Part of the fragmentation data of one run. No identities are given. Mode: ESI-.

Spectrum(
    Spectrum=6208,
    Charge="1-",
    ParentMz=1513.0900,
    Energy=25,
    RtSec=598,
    productMz=[327.2342, 747.5206, 746.5169, 283.2445, 328.2372, 436.2839, 303.2344, 284.2475, 281.2503, 418.2744],
    RelativeIntensity=[999, 605, 576, 398, 351, 319, 253, 125, 112, 110]
)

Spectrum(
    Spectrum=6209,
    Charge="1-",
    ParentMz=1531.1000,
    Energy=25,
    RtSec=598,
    productMz=[327.2343, 747.5208, 746.5156, 283.2441, 328.2376, 436.2878, 303.2344, 284.2480, 437.2900, 418.2780],
    RelativeIntensity=[999, 582, 523, 419, 347, 289, 149, 108, 95, 66]
)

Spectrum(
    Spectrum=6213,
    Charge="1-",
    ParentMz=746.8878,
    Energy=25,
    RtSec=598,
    productMz=[327.2345, 283.2444, 436.2851, 328.2377, 418.2740, 229.1968, 284.2476, 196.0384, 140.0112, 437.2884],
    RelativeIntensity=[999, 516, 355, 127, 124, 82, 54, 50, 46, 36]
)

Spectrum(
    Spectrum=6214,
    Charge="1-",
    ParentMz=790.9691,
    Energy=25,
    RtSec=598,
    productMz=[267.2341, 281.2497, 730.5436, 255.2339, 241.2182, 731.5477, 268.2374, 253.2179, 282.2526, 256.2368],
    RelativeIntensity=[999, 516, 410, 393, 198, 150, 132, 79, 64, 44]
)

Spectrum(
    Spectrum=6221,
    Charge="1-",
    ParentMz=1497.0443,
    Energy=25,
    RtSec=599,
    productMz=[327.2344, 328.2382, 748.5220, 747.5250, 283.2447, 284.2476, 749.5297, 329.2425, 437.2901, 301.9001],
    RelativeIntensity=[999, 809, 590, 518, 403, 374, 283, 279, 196, 179]
)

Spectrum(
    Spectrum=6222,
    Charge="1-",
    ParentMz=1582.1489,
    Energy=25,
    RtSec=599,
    productMz=[776.5615, 730.5461, 267.2335, 329.2500, 303.2339, 281.2505, 327.2337, 255.2329, 419.2627, 1531.4015],
    RelativeIntensity=[999, 920, 757, 757, 617, 438, 302, 240, 139, 123]
)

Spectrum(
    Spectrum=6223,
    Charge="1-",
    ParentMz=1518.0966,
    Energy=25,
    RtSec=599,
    productMz=[327.2343, 746.5173, 283.2446, 436.2855, 772.5366, 747.5234, 328.2403, 462.3023, 418.2748, 229.1966],
    RelativeIntensity=[999, 509, 360, 198, 195, 89, 82, 75, 61, 58]
)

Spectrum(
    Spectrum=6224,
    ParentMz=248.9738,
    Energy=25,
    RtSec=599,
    productMz=[248.9742],
    RelativeIntensity=[999]
)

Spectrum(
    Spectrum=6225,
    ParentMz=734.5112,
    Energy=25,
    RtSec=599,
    productMz=[227.2022, 301.2186, 674.5156, 315.2343, 734.5196, 257.2293, 303.2346, 450.3019, 464.3166, 268.2382],
    RelativeIntensity=[999, 422, 316, 297, 162, 91, 86, 81, 67, 58]
)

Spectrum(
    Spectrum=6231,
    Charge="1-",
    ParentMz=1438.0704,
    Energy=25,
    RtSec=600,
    productMz=[327.2344, 746.5139, 283.2455, 290.0882, 436.2834, 87.0079, 418.2754, 215.7740, 229.1955, 1170.2074],
    RelativeIntensity=[999, 827, 343, 276, 234, 127, 84, 76, 72, 63]
)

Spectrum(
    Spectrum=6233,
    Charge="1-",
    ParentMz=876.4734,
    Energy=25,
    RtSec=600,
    productMz=[520.2380, 876.4720, 457.1946, 241.0128, 327.2355, 223.9648, 281.2510, 164.9283, 283.2438, 152.9956],
    RelativeIntensity=[999, 815, 349, 312, 253, 187, 177, 165, 161, 144]
)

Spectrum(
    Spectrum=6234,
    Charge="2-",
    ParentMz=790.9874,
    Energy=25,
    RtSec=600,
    productMz=[267.2339, 730.5425, 281.2498, 255.2337, 731.5463, 241.2181, 268.2373, 253.2177, 480.3116, 282.2526],
    RelativeIntensity=[999, 885, 415, 350, 321, 178, 108, 103, 61, 43]
)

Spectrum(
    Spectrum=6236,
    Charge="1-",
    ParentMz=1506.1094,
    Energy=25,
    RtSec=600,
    productMz=[253.2177, 279.2336, 730.5433, 700.5345, 281.2494, 327.2352, 267.2340, 255.2325, 746.5151, 747.5194],
    RelativeIntensity=[999, 621, 566, 517, 439, 436, 391, 335, 209, 204]
)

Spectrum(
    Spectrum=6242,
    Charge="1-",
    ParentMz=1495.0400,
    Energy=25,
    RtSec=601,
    productMz=[327.2344, 747.5197, 746.5168, 283.2442, 328.2378, 436.2849, 284.2479, 437.2876, 418.2733, 229.1966],
    RelativeIntensity=[999, 538, 490, 432, 380, 298, 140, 119, 78, 69]
)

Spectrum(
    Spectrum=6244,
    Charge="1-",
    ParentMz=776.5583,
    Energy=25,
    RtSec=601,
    productMz=[303.2342, 329.2501, 327.2345, 776.5548, 269.2497, 253.2182, 283.2425, 716.5268, 490.3323, 255.2341],
    RelativeIntensity=[999, 931, 456, 450, 386, 325, 197, 149, 139, 137]
)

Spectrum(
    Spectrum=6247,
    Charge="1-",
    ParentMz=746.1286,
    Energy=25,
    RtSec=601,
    productMz=[327.2344, 283.2443, 436.2850, 418.2742, 229.1968, 140.0113, 196.0380],
    RelativeIntensity=[999, 500, 338, 92, 74, 38, 34]
)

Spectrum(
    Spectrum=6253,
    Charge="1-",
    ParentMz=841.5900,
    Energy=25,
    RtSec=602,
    productMz=[303.2345, 304.2382, 781.5619, 269.2509, 327.2354, 328.2372, 773.5322, 270.2527, 283.2454, 284.2493],
    RelativeIntensity=[999, 557, 520, 376, 353, 318, 310, 223, 184, 118]
)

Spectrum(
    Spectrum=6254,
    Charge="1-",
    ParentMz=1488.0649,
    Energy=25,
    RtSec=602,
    productMz=[327.2342, 279.2341, 746.5172, 283.2440, 281.2497, 772.5316, 740.5278, 436.2858, 462.3022, 280.2377],
    RelativeIntensity=[999, 758, 494, 462, 355, 244, 209, 160, 102, 102]
)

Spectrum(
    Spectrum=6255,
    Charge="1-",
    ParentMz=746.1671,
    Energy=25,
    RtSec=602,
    productMz=[327.2344, 283.2443, 436.2848, 418.2744, 229.1963, 140.0116, 196.0385],
    RelativeIntensity=[999, 464, 309, 95, 72, 46, 31]
)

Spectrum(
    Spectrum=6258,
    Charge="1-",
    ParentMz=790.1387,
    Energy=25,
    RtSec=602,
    productMz=[267.2340, 730.5427, 255.2339, 281.2498, 241.2179, 253.2184, 480.3109, 168.0426],
    RelativeIntensity=[999, 489, 377, 334, 159, 116, 43, 32]
)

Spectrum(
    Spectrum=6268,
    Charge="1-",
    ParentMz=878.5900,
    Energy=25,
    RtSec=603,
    productMz=[329.2501, 818.5737, 281.2498, 285.2586, 506.3280, 112.9851, 355.2674, 281.2174, 168.0433, 255.2350],
    RelativeIntensity=[999, 560, 555, 217, 108, 100, 78, 69, 49, 44]
)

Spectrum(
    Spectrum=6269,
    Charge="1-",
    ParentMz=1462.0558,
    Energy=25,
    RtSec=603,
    productMz=[327.2347, 746.5157, 283.2443, 436.2848, 279.2342, 253.2186, 714.5123, 418.2765, 281.2495, 255.2339],
    RelativeIntensity=[999, 627, 341, 252, 242, 162, 126, 91, 85, 84]
)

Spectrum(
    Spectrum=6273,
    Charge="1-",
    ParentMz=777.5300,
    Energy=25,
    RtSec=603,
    productMz=[303.2341, 304.2376, 328.2377, 327.2347, 269.2497, 329.2501, 270.2529, 330.2534, 253.2180, 283.2436],
    RelativeIntensity=[999, 789, 651, 630, 621, 469, 442, 430, 303, 267]
)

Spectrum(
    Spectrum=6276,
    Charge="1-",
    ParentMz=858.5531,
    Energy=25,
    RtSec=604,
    productMz=[112.9850, 123.0937, 346.3592, 298.3000, 408.3380, 830.2585],
    RelativeIntensity=[999, 67, 66, 58, 58, 55]
)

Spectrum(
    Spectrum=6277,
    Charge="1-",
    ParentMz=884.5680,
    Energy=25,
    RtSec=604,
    productMz=[112.9849, 76.3238, 159.7992, 182.8814, 93.4435, 258.6139],
    RelativeIntensity=[999, 41, 38, 36, 34, 32]
)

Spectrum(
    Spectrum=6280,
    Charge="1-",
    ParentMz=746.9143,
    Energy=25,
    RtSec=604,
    productMz=[327.2344, 283.2443, 436.2852, 328.2386, 418.2754, 284.2474, 229.1960, 437.2866, 196.0380, 140.0113],
    RelativeIntensity=[999, 466, 318, 184, 117, 85, 67, 62, 51, 50]
)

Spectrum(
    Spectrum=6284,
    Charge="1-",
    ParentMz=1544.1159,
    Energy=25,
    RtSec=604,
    productMz=[327.2345, 772.5309, 283.2439, 462.3016, 444.2899, 229.1971, 328.2368, 78.9581, 140.0115, 773.5315],
    RelativeIntensity=[999, 735, 394, 267, 92, 50, 43, 40, 39, 33]
)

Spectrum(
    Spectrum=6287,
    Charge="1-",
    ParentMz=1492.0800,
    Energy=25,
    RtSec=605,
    productMz=[327.2348, 746.5143, 283.2440, 773.5386, 328.2393, 436.2853, 774.5369, 772.5331, 462.3020, 463.3077],
    RelativeIntensity=[999, 588, 470, 221, 216, 169, 152, 123, 91, 77]
)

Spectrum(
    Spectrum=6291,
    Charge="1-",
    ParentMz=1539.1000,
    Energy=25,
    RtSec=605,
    productMz=[327.2350, 283.2444, 746.5206, 328.2376, 747.5168, 772.5277, 773.5378, 217.2811, 719.8716, 99.2130],
    RelativeIntensity=[999, 469, 342, 333, 331, 251, 217, 132, 125, 119]
)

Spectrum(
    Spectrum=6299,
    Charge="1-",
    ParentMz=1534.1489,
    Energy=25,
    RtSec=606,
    productMz=[281.2498, 253.2184, 756.5582, 702.5469, 267.2336, 279.2346, 281.2834, 741.5316, 280.2386, 253.2471],
    RelativeIntensity=[999, 982, 813, 789, 707, 169, 95, 95, 85, 80]
)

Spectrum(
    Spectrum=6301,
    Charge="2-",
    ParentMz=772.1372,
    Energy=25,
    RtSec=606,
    productMz=[327.2344, 283.2441, 462.3015, 444.2900, 229.1969],
    RelativeIntensity=[999, 426, 283, 95, 58]
)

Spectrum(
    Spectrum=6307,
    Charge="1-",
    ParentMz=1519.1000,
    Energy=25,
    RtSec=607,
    productMz=[327.2346, 283.2443, 328.2373, 746.5151, 747.5198, 772.5306, 436.2841, 773.5428, 462.3031, 284.2484],
    RelativeIntensity=[999, 388, 355, 326, 276, 267, 232, 201, 133, 115]
)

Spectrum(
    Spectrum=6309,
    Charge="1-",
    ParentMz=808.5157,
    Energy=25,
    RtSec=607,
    productMz=[279.2340, 281.2497, 740.5258, 253.2185, 478.2962, 140.0120, 281.2827, 301.9005, 267.2361, 702.5453],
    RelativeIntensity=[999, 654, 366, 106, 60, 49, 49, 46, 38, 33]
)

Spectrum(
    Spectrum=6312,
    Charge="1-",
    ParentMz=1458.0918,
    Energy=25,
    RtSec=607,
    productMz=[279.2342, 281.2497, 740.5277, 280.2368, 478.2984, 253.2163, 255.2340, 337.1192, 1141.0458, 120.0681],
    RelativeIntensity=[999, 520, 390, 56, 45, 38, 34, 34, 32, 30]
)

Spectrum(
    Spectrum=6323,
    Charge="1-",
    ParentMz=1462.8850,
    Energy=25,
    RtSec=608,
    productMz=[290.0893, 87.0079, 1462.8832, 747.5223, 327.2346, 101.0238, 262.0931, 1171.7708, 328.2419, 89.0237],
    RelativeIntensity=[999, 675, 333, 185, 140, 117, 110, 96, 94, 91]
)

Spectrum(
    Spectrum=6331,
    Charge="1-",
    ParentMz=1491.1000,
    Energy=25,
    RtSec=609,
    productMz=[327.2345, 773.5356, 772.5331, 328.2373, 283.2436, 462.3030, 284.2479, 301.9033, 303.2337, 229.1970],
    RelativeIntensity=[999, 524, 442, 386, 326, 230, 123, 112, 97, 94]
)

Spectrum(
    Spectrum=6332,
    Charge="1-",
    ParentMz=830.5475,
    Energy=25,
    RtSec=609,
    productMz=[112.9850, 770.5674, 281.2488, 280.2374, 306.2541, 305.2499, 279.2344, 282.2529, 255.2338, 256.2372],
    RelativeIntensity=[999, 319, 242, 217, 206, 200, 185, 162, 91, 88]
)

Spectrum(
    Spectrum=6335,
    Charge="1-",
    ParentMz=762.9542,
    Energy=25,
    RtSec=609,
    productMz=[253.2182, 702.5474, 703.5508, 254.2216, 466.3324],
    RelativeIntensity=[999, 273, 107, 102, 69]
)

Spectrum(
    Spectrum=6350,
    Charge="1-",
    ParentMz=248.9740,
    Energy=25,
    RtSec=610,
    productMz=[248.9741, 95.9423],
    RelativeIntensity=[999, 6]
)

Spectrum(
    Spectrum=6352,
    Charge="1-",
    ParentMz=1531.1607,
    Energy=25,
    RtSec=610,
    productMz=[253.2178, 303.2344, 702.5385, 753.5652, 752.5598, 703.5548, 301.2195, 279.2345, 254.2206, 304.2399],
    RelativeIntensity=[999, 614, 473, 363, 343, 316, 293, 252, 218, 159]
)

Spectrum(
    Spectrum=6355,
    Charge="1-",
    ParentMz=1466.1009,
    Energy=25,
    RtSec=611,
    productMz=[748.5328, 327.2332, 303.2333, 283.2439, 747.5126, 253.2186, 688.5240, 654.3817, 290.0874, 264.2524],
    RelativeIntensity=[999, 963, 842, 422, 324, 262, 243, 222, 215, 211]
)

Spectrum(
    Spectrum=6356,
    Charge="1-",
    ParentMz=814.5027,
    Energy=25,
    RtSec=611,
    productMz=[304.2376, 303.2341, 754.5698, 305.2407, 467.3372, 327.2339, 468.3407, 280.2380, 753.5670, 727.5222],
    RelativeIntensity=[999, 904, 886, 503, 134, 124, 96, 85, 78, 76]
)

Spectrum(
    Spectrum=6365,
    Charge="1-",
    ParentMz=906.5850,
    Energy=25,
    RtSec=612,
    productMz=[112.9850, 301.8970, 348.0040, 744.4907],
    RelativeIntensity=[999, 97, 52, 49]
)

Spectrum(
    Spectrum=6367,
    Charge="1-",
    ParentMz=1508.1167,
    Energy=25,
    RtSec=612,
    productMz=[253.2172, 279.2342, 301.2181, 764.5234, 281.2496, 283.2661, 301.9010, 730.5417, 740.5242, 267.2353],
    RelativeIntensity=[999, 989, 891, 718, 685, 503, 462, 394, 339, 321]
)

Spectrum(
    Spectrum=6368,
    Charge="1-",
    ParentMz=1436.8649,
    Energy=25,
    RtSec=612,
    productMz=[290.0893, 87.0082, 217.8495, 301.8736, 363.8271, 466.1411, 114.8777, 183.9150, 246.7809, 92.9952],
    RelativeIntensity=[999, 613, 268, 213, 212, 205, 203, 194, 188, 179]
)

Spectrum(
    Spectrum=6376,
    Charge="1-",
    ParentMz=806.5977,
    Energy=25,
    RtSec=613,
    productMz=[271.2291, 746.5674, 303.2365, 281.2498, 330.2529, 329.2487, 806.5873, 267.2337, 255.2345, 295.2639],
    RelativeIntensity=[999, 169, 118, 104, 100, 83, 74, 60, 55, 46]
)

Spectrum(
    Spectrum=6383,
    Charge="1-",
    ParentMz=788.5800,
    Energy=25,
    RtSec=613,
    productMz=[253.2181, 728.5624, 492.3471, 281.2487, 279.2336, 280.2372, 327.2339],
    RelativeIntensity=[999, 399, 61, 54, 48, 46, 31]
)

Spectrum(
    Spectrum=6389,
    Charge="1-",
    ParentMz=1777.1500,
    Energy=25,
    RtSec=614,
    productMz=[888.5725, 887.5702, 305.2498, 241.0125, 283.2651, 419.2613, 152.9959, 306.2535, 581.3125, 78.9580],
    RelativeIntensity=[999, 938, 408, 321, 313, 113, 102, 99, 83, 73]
)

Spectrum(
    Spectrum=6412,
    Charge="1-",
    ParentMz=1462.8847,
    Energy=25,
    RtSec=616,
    productMz=[290.0892, 87.0081, 301.8760, 1462.8988, 695.3338, 556.1425, 341.7864, 337.0566, 130.1522, 178.0948],
    RelativeIntensity=[999, 567, 332, 330, 237, 230, 218, 199, 198, 183]
)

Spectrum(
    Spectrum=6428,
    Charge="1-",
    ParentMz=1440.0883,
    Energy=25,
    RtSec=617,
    productMz=[303.2342, 722.5181, 253.2186, 436.2802, 418.2742, 259.2459, 672.5023],
    RelativeIntensity=[999, 402, 156, 123, 61, 49, 44]
)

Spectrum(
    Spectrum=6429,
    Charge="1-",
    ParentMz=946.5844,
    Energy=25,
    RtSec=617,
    productMz=[112.9849, 174.9553, 420.2044, 381.7592, 434.6670, 156.8663],
    RelativeIntensity=[999, 67, 45, 36, 36, 36]
)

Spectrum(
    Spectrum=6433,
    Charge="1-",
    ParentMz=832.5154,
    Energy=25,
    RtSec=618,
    productMz=[301.2186, 329.2508, 283.2654, 255.2331, 764.5248, 112.9851, 281.2502, 450.0313, 219.1752, 122.0747],
    RelativeIntensity=[999, 766, 619, 577, 546, 527, 391, 300, 264, 238]
)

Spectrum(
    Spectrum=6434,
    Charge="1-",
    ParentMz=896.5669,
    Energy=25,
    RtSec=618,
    productMz=[112.9850, 479.5135, 594.8067, 548.0205, 89.0430, 79.0759],
    RelativeIntensity=[999, 76, 72, 70, 66, 61]
)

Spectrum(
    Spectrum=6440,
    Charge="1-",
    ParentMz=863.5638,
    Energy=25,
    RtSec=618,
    productMz=[863.5682, 355.2666, 803.5802, 241.0125, 356.2693, 283.2661, 281.2495, 152.9953, 581.3105, 419.2575],
    RelativeIntensity=[999, 294, 286, 271, 241, 228, 224, 120, 96, 86]
)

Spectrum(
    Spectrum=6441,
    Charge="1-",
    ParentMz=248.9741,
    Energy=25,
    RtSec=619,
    productMz=[248.9741, 173.8286],
    RelativeIntensity=[999, 7]
)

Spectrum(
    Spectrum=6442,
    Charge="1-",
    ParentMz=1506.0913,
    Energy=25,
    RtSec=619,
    productMz=[303.2341, 253.2181, 722.5164, 436.2848, 672.5027, 259.2441, 418.2770, 227.2026],
    RelativeIntensity=[999, 505, 464, 186, 168, 75, 52, 43]
)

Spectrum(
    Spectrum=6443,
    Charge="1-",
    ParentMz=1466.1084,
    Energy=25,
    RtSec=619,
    productMz=[303.2340, 722.5140, 253.2181, 436.2871, 304.2382, 329.2509, 748.5280, 672.5017, 301.9050, 723.5172],
    RelativeIntensity=[999, 375, 153, 134, 92, 91, 71, 69, 58, 54]
)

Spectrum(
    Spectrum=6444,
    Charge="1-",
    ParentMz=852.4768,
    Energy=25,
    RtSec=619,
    productMz=[852.4737, 520.2386, 303.2344, 433.1927, 792.5759, 164.9270, 329.2509, 223.9644, 259.2423, 145.9749],
    RelativeIntensity=[999, 499, 347, 289, 88, 84, 84, 77, 43, 39]
)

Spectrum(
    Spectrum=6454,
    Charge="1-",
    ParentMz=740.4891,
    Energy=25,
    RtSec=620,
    productMz=[305.2499, 279.2341, 281.2497, 255.2338, 253.2183, 277.2186, 140.0114, 672.5008, 452.2804, 196.0379],
    RelativeIntensity=[999, 688, 474, 342, 194, 104, 63, 54, 49, 41]
)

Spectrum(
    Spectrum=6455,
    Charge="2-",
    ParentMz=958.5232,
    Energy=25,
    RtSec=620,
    productMz=[290.0894, 87.0079, 958.5285, 142.0508, 291.0934, 1072.3712, 99.9452, 761.4861, 162.1006, 313.9818],
    RelativeIntensity=[999, 496, 455, 148, 112, 63, 62, 61, 60, 59]
)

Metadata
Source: Homo sapiens
Mass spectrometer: ABI Sciex 6600 TripleTOF
Genotype: wild type
Strain: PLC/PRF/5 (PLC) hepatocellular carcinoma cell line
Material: Cultured cells
This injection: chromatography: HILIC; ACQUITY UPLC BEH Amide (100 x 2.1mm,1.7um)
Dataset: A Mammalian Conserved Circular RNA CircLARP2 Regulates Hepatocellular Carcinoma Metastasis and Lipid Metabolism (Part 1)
